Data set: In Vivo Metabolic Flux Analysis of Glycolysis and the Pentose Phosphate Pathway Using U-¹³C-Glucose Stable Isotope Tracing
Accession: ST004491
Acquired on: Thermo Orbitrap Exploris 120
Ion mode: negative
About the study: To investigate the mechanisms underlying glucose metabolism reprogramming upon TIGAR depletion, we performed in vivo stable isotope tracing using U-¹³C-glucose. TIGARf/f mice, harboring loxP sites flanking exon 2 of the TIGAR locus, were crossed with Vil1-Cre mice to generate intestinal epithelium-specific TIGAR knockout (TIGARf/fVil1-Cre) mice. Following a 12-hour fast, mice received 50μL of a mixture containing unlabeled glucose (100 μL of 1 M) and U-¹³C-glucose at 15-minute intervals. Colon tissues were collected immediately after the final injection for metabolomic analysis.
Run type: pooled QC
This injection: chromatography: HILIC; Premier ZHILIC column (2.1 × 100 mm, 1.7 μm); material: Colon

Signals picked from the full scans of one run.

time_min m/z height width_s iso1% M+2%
0.52 141.9968 4.2e4 2 - -
0.52 120.0205 4.0e4 2 - -
0.52 93.0458 3.9e4 5 - -
0.52 95.0363 2.9e4 2 - -
0.53 104.0128 6.4e4 6 - -
0.53 87.0034 4.9e4 2 - -
0.53 79.0001 3.0e4 2 - -
0.54 129.0557 2.5e5 2 7 -
0.54 85.0043 2.0e5 10 - -
0.54 125.0357 4.5e4 2 - -
0.54 98.9558 4.4e4 3 - -
0.54 148.0403 2.9e4 2 - -
0.55 129.0193 1.8e5 2 5 -
0.55 85.0295 1.1e5 2 - -
0.55 96.0203 1.1e5 3 - -
0.55 111.0088 9.3e4 2 - -
0.55 74.0247 3.5e4 3 - -
0.56 71.0138 1.9e5 2 4 -
0.56 144.9918 1.5e5 1 - -
0.56 83.0138 7.8e4 2 - -
0.56 79.9573 6.9e4 1 - -
0.56 155.1077 6.5e4 2 9 -
0.56 148.0073 3.1e4 1 - -
0.56 136.8917 2.9e5 9 - -
0.56 93.0345 2.8e5 2 6 1
0.56 124.9992 1.5e5 1 5 7
0.56 141.0921 6.1e4 3 8 -
0.56 94.0298 4.8e4 2 6 -
0.56 132.9002 4.6e4 6 - -
0.56 133.0141 4.3e4 8 - -
0.56 149.0608 3.2e4 2 - -
0.57 80.9651 1.5e5 2 - -
0.57 101.0608 1.3e5 8 - -
0.57 135.8948 1.0e5 5 - -
0.57 118.0159 7.2e4 1 - -
0.57 130.0873 4.8e4 8 8 -
0.57 115.0400 4.3e4 1 - -
0.58 159.1026 5.4e4 3 - -
0.58 93.0457 4.1e4 3 - -
0.59 115.0401 7.4e4 3 5 -
